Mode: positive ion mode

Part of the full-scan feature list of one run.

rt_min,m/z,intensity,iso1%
0.07,113.960,5.4e1,-
0.08,112.957,1.6e1,-
0.08,143.953,1.6e1,-
0.09,156.966,8.1e0,-
0.11,145.929,2.2e1,-
0.14,115.962,8.6e0,-
0.18,143.961,1.7e1,-
0.18,142.961,1.4e1,-
0.19,186.958,2.9e1,-
0.19,258.890,1.7e1,-
0.20,143.954,1.6e1,-
0.20,135.940,9.1e0,-
0.22,128.950,4.4e1,-
0.23,117.934,2.2e1,-
0.25,258.872,1.1e1,-
0.26,112.954,1.2e1,-
0.30,130.967,4.1e1,-
0.30,135.946,1.3e1,-
0.30,114.969,9.1e0,-
0.31,128.946,3.4e1,-
0.31,186.954,3.1e1,-
0.36,143.959,2.7e1,-
0.40,163.102,8.1e0,-
0.42,145.929,3.5e1,-
0.43,112.953,1.0e1,-
0.47,118.940,1.4e1,-
0.48,117.934,2.1e1,-
0.50,145.926,2.9e1,-
0.51,186.954,2.7e1,-
0.60,139.965,8.6e0,-
0.61,258.883,1.4e1,-
0.62,143.954,1.9e1,-
0.63,145.931,2.7e1,-
0.64,117.936,2.0e1,-
0.65,130.964,4.3e1,-
0.65,139.958,1.1e1,-
0.69,152.034,2.4e1,-
0.70,673.821,6.7e1,-
0.70,557.844,4.8e1,-
0.70,555.841,3.9e1,-
0.70,612.865,3.3e1,-
0.70,610.862,2.7e1,-
0.71,244.867,6.2e1,-
0.71,702.775,5.9e1,-
0.71,701.781,5.4e1,-
0.71,215.909,5.4e1,-
0.71,524.893,4.9e1,-
0.71,256.937,4.7e1,-
0.71,100.025,4.1e1,-
0.71,232.924,3.4e1,-
0.71,442.861,3.2e1,-
0.71,496.898,3.0e1,-
0.71,756.828,2.6e1,-
0.71,684.798,1.1e1,-
0.72,301.898,3.8e1,-
0.72,133.000,2.9e1,-
0.72,151.948,1.7e1,-
0.72,828.752,1.4e1,-
0.73,110.314,8.3e0,-
0.74,117.943,2.9e1,-
0.74,149.953,2.9e1,-
0.79,950.541,6.2e1,-
0.79,1104.464,5.8e1,-
0.79,1284.382,6.8e1,-
0.79,1202.421,6.6e1,-
0.79,1050.489,5.8e1,-
0.79,210.883,5.7e1,-
0.79,1370.322,4.6e1,-
0.84,134.042,6.0e1,-
0.85,223.966,2.0e1,-
0.87,177.054,2.2e1,-
0.88,203.051,6.7e1,-
0.88,118.087,3.3e1,-
0.90,543.130,3.2e1,-
0.93,1579.444,5.2e1,-
0.93,264.012,3.2e1,-
0.93,726.197,1.8e1,-
0.94,1049.309,3.5e1,-
0.94,432.162,3.3e1,-
0.94,603.137,2.4e1,-
0.94,149.061,2.3e1,-
0.94,446.180,2.1e1,-
0.95,109.025,6.2e1,-
0.95,708.200,4.9e1,-
0.95,115.037,3.3e1,-
0.95,134.040,3.3e1,-
0.95,1226.350,2.8e1,-
0.96,713.189,3.3e1,-
0.96,1391.388,2.2e1,-
0.96,541.128,5.7e1,-
0.96,1080.265,5.2e1,-
0.96,106.047,1.6e1,-
0.97,837.115,5.6e1,-
0.97,382.479,5.2e1,-
0.97,525.654,2.9e1,-
0.97,740.140,2.9e1,-
0.97,383.267,1.6e1,-
0.98,396.028,6.7e1,-
0.98,1543.320,3.4e1,-
0.98,799.112,3.4e1,-
0.98,836.111,3.3e1,-
0.98,1141.227,2.8e1,-
0.98,337.081,2.6e1,-
0.98,805.165,2.6e1,-
0.98,781.146,1.9e1,-
0.98,225.016,1.0e1,-
0.99,797.124,6.3e1,-
0.99,843.146,3.0e1,-
0.99,874.072,2.7e1,-
0.99,530.052,2.5e1,-
0.99,264.017,2.4e1,-
1.00,499.111,3.3e1,-
1.00,210.939,2.8e1,-
1.00,157.010,2.7e1,-
1.00,501.015,2.0e1,-
1.00,518.999,1.9e1,-
1.01,531.051,4.1e1,-
1.01,707.196,2.7e1,-
1.01,161.086,1.8e1,-
1.01,184.075,1.2e1,-
1.01,275.986,4.6e1,-
1.01,433.018,2.3e1,-
1.02,460.189,3.3e1,-
1.03,105.109,1.4e1,-
1.03,630.940,9.8e0,-
1.04,495.014,3.7e1,-
1.04,161.091,1.1e1,-
1.05,305.126,1.4e1,-
1.05,433.979,8.9e0,-
1.06,139.030,1.7e1,-
1.06,145.045,1.5e1,-
1.07,134.039,1.5e1,-
1.07,141.956,1.5e1,-
1.07,113.961,1.3e1,-
1.07,157.006,2.4e1,-
1.08,157.012,2.2e1,-
1.09,143.953,1.1e1,-
1.11,322.969,5.6e1,-
1.11,348.060,3.8e1,-
1.12,321.958,4.2e1,-
1.12,113.966,1.4e1,-
1.12,115.036,1.4e1,-
1.13,363.000,4.9e1,-
1.13,306.004,1.5e1,-
1.14,139.035,3.3e1,-
1.15,276.115,4.0e1,-
1.16,152.051,8.1e0,-
1.18,275.989,3.3e1,-
1.18,141.957,2.6e1,-
1.19,383.073,3.0e1,-
1.21,147.073,1.9e1,-
1.22,277.103,2.7e1,-
1.23,130.965,1.9e1,-
1.23,127.038,2.2e1,-
1.24,143.953,1.0e1,-
1.24,128.071,9.1e0,-
1.24,145.041,9.1e0,-
1.25,157.012,9.1e0,-
1.27,147.069,1.7e1,-
1.30,136.057,4.3e1,-
1.30,308.088,1.9e1,-
1.30,109.024,1.7e1,-
1.30,130.085,9.9e0,-
1.31,161.087,6.0e1,-
1.33,141.957,4.8e1,-
1.33,113.963,2.7e1,-
1.33,130.044,1.8e1,-
1.34,124.037,2.2e1,-
1.34,158.963,2.9e1,-
1.34,114.971,1.2e1,-
1.34,228.046,9.1e0,-
1.35,128.949,2.2e1,-
1.35,191.016,1.0e1,-
1.35,299.980,9.7e0,-
1.36,129.013,8.1e0,-
1.37,125.024,1.3e1,-
1.37,244.991,1.0e1,-
1.38,141.014,2.1e1,-
1.39,285.953,1.9e1,-
1.39,131.031,1.2e1,-
1.39,123.004,9.1e0,-
1.40,145.007,1.4e1,-
1.40,189.037,1.0e1,-
1.40,175.021,3.3e1,-
1.40,407.981,9.1e0,-
1.41,435.948,3.5e1,-
1.41,191.017,2.6e1,-
1.42,104.051,4.3e1,-
1.42,269.965,3.5e1,-
1.42,431.946,2.2e1,-
1.42,113.967,2.1e1,-
1.42,302.959,1.1e1,-
1.43,123.048,1.7e1,-
1.43,268.953,1.5e1,-
1.43,209.029,1.1e1,-
1.45,130.964,1.8e1,-
1.45,158.961,3.3e1,-
1.47,601.066,1.0e1,-
1.48,143.030,6.3e1,-
1.48,125.022,5.7e1,-
1.48,141.017,5.3e1,-
1.49,452.982,2.5e1,-
1.50,247.127,3.3e1,-
1.50,514.105,1.5e1,-
1.51,157.011,6.0e1,-
1.51,215.015,5.8e1,-
1.51,673.182,4.5e1,-
1.51,409.007,3.6e1,-
1.51,322.585,3.1e1,-
1.51,147.025,2.5e1,-
1.51,187.108,1.6e1,-
1.51,294.078,9.1e0,-
1.51,147.029,3.5e1,-
1.51,643.158,3.2e1,-
1.51,189.122,2.8e1,-
1.51,363.538,1.2e1,-
1.52,348.071,3.7e1,-
1.52,568.141,2.8e1,-
1.52,116.072,8.1e0,-
1.53,229.152,5.6e1,-
1.54,188.087,1.3e1,-
1.56,277.026,1.3e1,-
1.56,130.963,1.6e1,-
1.59,256.124,5.9e1,-
1.59,113.961,2.7e1,-
1.60,275.990,1.2e1,-
1.61,138.998,2.5e1,-
1.61,145.924,9.6e0,-
1.62,184.979,1.0e1,-
1.63,187.938,1.0e1,-
1.64,117.934,9.1e0,-
1.66,228.967,4.7e1,-
1.69,113.962,2.6e1,-
1.70,305.964,1.3e1,-
1.72,186.955,2.3e1,-
1.73,128.952,3.0e1,-
1.73,127.035,1.9e1,-
1.73,143.030,1.5e1,-
1.73,322.582,2.8e1,-
1.74,148.057,1.4e1,-
1.74,104.100,9.1e0,-
1.77,145.923,1.4e1,-
1.78,114.964,1.4e1,-
1.79,117.934,1.6e1,-
1.79,135.945,8.1e0,-
1.80,538.118,3.7e1,-
1.81,514.121,6.7e1,-
1.81,141.957,5.9e1,-
1.81,323.078,5.6e1,35
1.81,696.069,2.5e1,-
1.81,568.133,1.4e1,-
1.84,114.969,1.7e1,-
1.87,145.010,1.6e1,-
1.88,615.158,6.1e1,-
1.88,298.561,4.6e1,-
1.88,485.110,4.5e1,-
1.88,113.963,3.7e1,-
1.89,275.565,3.4e1,26
1.89,241.152,3.3e1,-
1.89,308.574,3.3e1,-
1.89,394.977,9.1e0,-
1.89,189.953,4.6e1,-
1.89,217.956,3.7e1,-
1.90,113.960,4.0e1,-
1.93,130.963,3.2e1,-
1.94,205.030,4.6e1,-
1.96,355.061,1.1e1,-
1.99,186.957,1.9e1,-
2.00,219.133,2.5e1,-
2.01,158.959,5.9e1,-
2.01,141.957,5.8e1,-
2.03,186.953,1.4e1,-
2.04,152.058,4.1e1,-
2.04,288.201,1.9e1,-
2.05,116.069,2.2e1,-
2.07,114.966,1.4e1,-
2.09,156.963,1.1e1,-
2.11,111.973,8.6e0,-
2.13,334.153,5.0e1,-
2.15,156.967,8.1e0,-
2.16,117.930,1.3e1,-
2.17,115.962,1.2e1,-
2.18,128.949,4.4e1,-
2.19,261.142,5.3e1,-
2.21,113.963,4.9e1,-
2.22,100.507,1.3e1,-
2.23,150.051,2.6e1,-
2.27,322.086,8.8e0,-
2.27,351.100,1.7e1,-
2.28,111.021,1.5e1,-
2.28,323.070,8.3e0,-
2.29,186.958,3.1e1,-
2.31,538.120,6.7e1,-
2.33,388.217,1.7e1,-
2.33,128.951,5.0e1,-
2.33,189.122,3.2e1,-
2.33,110.015,9.1e0,-
2.35,115.962,9.1e0,-
2.37,374.108,1.3e1,-
2.38,145.928,1.6e1,-
2.38,117.932,1.3e1,-
2.39,217.153,2.2e1,-
2.39,112.958,1.2e1,-
2.39,114.072,9.1e0,-
2.40,115.968,9.1e0,-
2.41,143.952,1.0e1,-
2.44,305.116,3.4e1,-
2.44,156.959,8.1e0,-
2.49,158.001,1.5e1,-
2.49,117.935,1.0e1,-
2.49,434.158,1.9e1,-
2.49,115.963,8.7e0,-
2.50,116.066,1.1e1,-
2.51,247.963,3.8e1,-
2.52,189.955,3.9e1,-
2.52,171.024,3.0e1,-
2.53,111.980,1.2e1,-
2.55,131.046,3.8e1,-
2.55,107.047,1.3e1,-
2.60,113.963,5.2e1,-
2.60,141.956,4.6e1,-
2.60,117.931,1.2e1,-
2.60,130.965,4.4e1,-
2.61,128.948,4.2e1,-
2.61,159.957,9.1e0,-
2.62,156.966,8.1e0,-
2.65,169.047,1.9e1,-
2.66,113.964,5.0e1,-
2.66,203.136,3.8e1,-
2.66,483.183,9.1e0,-
2.66,117.928,8.2e0,-
2.67,195.123,1.8e1,-
2.67,371.004,1.4e1,-
2.68,110.014,9.9e0,-
2.71,145.927,1.8e1,-
2.71,159.962,1.2e1,-
2.72,404.151,3.2e1,-
2.73,100.505,9.1e0,-
2.74,186.956,3.0e1,-
2.75,141.959,3.9e1,-
2.75,279.135,2.8e1,-
2.75,177.050,9.1e0,-
2.79,158.075,1.0e1,-
2.82,112.957,1.5e1,-
2.82,117.938,1.2e1,-
2.84,154.989,8.1e0,-
2.86,203.135,6.3e1,-
2.86,156.967,9.9e0,-
2.88,115.961,1.0e1,-
2.92,157.081,1.4e1,-
2.93,319.135,5.9e1,-
2.94,113.961,4.3e1,-
2.94,135.102,2.7e1,-
2.97,112.959,1.3e1,-
2.99,130.963,4.0e1,-
2.99,169.975,1.0e1,-
3.01,100.505,8.1e0,-
3.03,128.950,4.6e1,-
3.04,157.995,1.1e1,-
3.04,314.086,1.3e1,-
3.07,115.966,1.3e1,-
3.07,111.972,1.2e1,-
3.08,186.957,2.9e1,-
3.09,145.929,1.2e1,-
3.09,149.952,1.0e1,-
3.09,141.955,3.3e1,-
3.09,149.042,8.6e0,-
3.10,235.142,4.3e1,-
3.11,130.965,4.4e1,-
3.11,115.960,1.3e1,-
3.12,159.960,1.1e1,-
3.15,114.966,1.5e1,-
3.16,130.967,4.7e1,-
3.18,145.924,1.4e1,-
3.19,112.014,1.3e1,-
3.19,112.959,1.3e1,-
3.19,130.056,9.5e0,-
3.20,130.062,1.4e1,-
3.20,156.967,9.1e0,-
3.20,146.057,2.0e1,-
3.20,163.086,8.1e0,-
3.23,113.059,1.2e1,-
3.24,411.078,1.8e1,-
3.26,112.959,1.4e1,-
3.28,141.957,3.6e1,-
3.28,111.019,2.2e1,-
3.33,113.963,5.7e1,-
3.35,115.964,1.1e1,-
3.37,141.959,3.5e1,-
3.38,190.043,1.8e1,-
3.38,114.085,1.1e1,-
3.45,130.964,4.3e1,-
3.45,157.998,1.2e1,-
3.46,141.957,3.3e1,-
3.47,128.949,5.2e1,-
3.48,111.982,1.8e1,-
3.48,145.928,1.4e1,-
3.48,110.019,1.2e1,-
3.50,145.930,1.6e1,-
3.50,158.004,1.6e1,-
